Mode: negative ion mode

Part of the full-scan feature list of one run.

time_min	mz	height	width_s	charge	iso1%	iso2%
16.53	687.522	2.2e1	4	-	-	-
16.53	178.838	1.8e1	18	-	-	-
16.53	496.094	1.5e1	6	-	-	-
16.54	655.494	4.9e1	9	-	-	-
16.54	874.671	4.4e1	4	-	-	-
16.54	423.329	3.1e1	4	-	-	-
16.54	1026.522	2.5e1	5	-	-	-
16.54	667.491	2.3e1	3	-	-	-
16.55	219.844	5.3e1	11	-	-	-
16.55	134.862	2.6e1	4	-	-	-
16.55	1140.821	1.8e1	6	-	-	-
16.55	1091.829	1.8e1	6	-	-	-
16.55	799.577	1.7e1	4	-	-	-
16.56	1108.802	2.5e1	4	-	-	-
16.56	120.996	1.7e1	4	-	-	-
16.57	714.471	5.2e1	6	-	-	-
16.57	479.317	2.0e1	7	-	-	-
16.58	700.486	1.7e1	4	-	-	-
16.59	101.932	3.7e1	8	-	-	-
16.59	437.333	3.3e1	16	-	-	-
16.59	832.603	1.8e1	6	-	-	-
16.59	339.201	1.6e1	4	-	-	-
16.59	409.288	1.3e1	6	-	-	-
16.60	846.599	5.3e1	6	-	-	-
16.60	904.668	3.6e1	4	-	-	-
16.60	406.261	2.8e1	3	-	-	-
16.60	125.898	1.8e1	5	-	-	-
16.60	1103.793	1.5e1	7	-	-	-
16.61	132.867	3.5e1	15	-	-	-
16.61	592.215	2.2e1	4	-	-	-
16.61	935.663	1.3e1	4	-	-	-
16.61	673.501	1.3e1	3	-	-	-
16.62	686.509	3.5e1	4	-	-	-
16.62	164.837	3.4e1	6	-	-	-
16.62	701.506	2.8e1	4	-	-	-
16.62	700.183	2.3e1	4	-	-	-
16.62	713.179	2.2e1	6	-	-	-
16.62	225.796	1.3e1	3	-	-	-
16.62	1051.792	2.6e1	5	-	-	-
16.62	945.682	2.3e1	6	-	-	-
16.62	727.507	2.3e1	3	-	-	-
16.62	909.696	1.9e1	9	-	-	-
16.63	568.422	1.4e1	5	-	-	-
16.64	712.505	4.2e1	5	-	-	-
16.64	1119.823	3.8e1	5	1	71	-
16.64	773.561	3.4e1	4	-	-	-
16.64	613.472	3.3e1	4	-	-	-
16.64	801.594	1.8e1	5	-	-	-
16.65	481.322	5.3e1	4	-	-	-
16.65	1047.763	1.2e1	4	-	-	-
16.65	804.563	1.1e1	7	-	-	-
16.66	164.833	2.7e1	13	-	-	-
16.67	670.510	4.4e1	7	-	-	-
16.67	1136.821	4.3e1	4	1	60	38
16.67	904.682	4.3e1	10	-	-	-
16.67	199.852	3.5e1	4	-	-	-
16.67	153.869	2.2e1	10	-	-	-
16.67	1033.752	1.8e1	4	-	-	-
16.67	728.504	1.6e1	5	-	-	-
16.67	136.860	1.7e1	11	-	-	-
16.68	917.668	5.5e1	9	-	-	-
16.68	930.679	4.0e1	3	-	-	-
16.68	709.517	2.4e1	4	-	-	-
16.68	895.691	2.2e1	4	-	-	-
16.68	900.665	1.8e1	5	-	-	-
16.69	1120.825	3.1e1	4	-	-	-
16.69	797.585	2.2e1	5	-	-	-
16.69	721.457	1.6e1	3	-	-	-
16.70	699.509	4.5e1	7	-	-	-
16.70	564.437	2.3e1	6	-	-	-
16.70	221.837	2.1e1	5	-	-	-
16.71	563.445	4.9e1	10	-	-	-
16.71	846.614	4.1e1	10	1	68	-
16.72	1119.805	4.4e1	3	-	-	-
16.72	123.901	2.2e1	4	-	-	-
16.72	1033.763	1.9e1	7	-	-	-
16.73	671.491	4.0e1	5	-	-	-
16.73	874.673	4.3e1	12	-	-	-
16.73	136.991	2.6e1	4	-	-	-
16.73	717.510	1.9e1	5	-	-	-
16.74	713.167	2.8e1	5	-	-	-
16.74	775.573	2.2e1	6	-	-	-
16.74	325.178	1.8e1	6	-	-	-
16.75	485.280	4.6e1	8	1	29	-
16.75	1136.831	4.4e1	8	-	-	-
16.75	132.869	3.2e1	13	-	-	-
16.75	653.481	2.9e1	5	-	-	-
16.75	293.177	1.8e1	5	-	-	-
16.75	615.458	1.5e1	4	-	-	-
16.75	1110.810	1.3e1	5	-	-	-
16.76	873.650	5.2e1	3	-	-	-
16.76	497.315	1.9e1	4	-	-	-
16.76	1151.822	1.7e1	4	-	-	-
16.76	774.574	1.4e1	4	-	-	-
16.77	914.593	3.6e1	5	-	-	-
16.77	932.679	2.6e1	2	-	-	-
16.78	817.599	3.4e1	3	-	-	-
16.78	919.676	3.3e1	6	-	-	-
16.78	1117.792	3.0e1	14	-	-	-
16.78	406.260	2.9e1	6	-	-	-
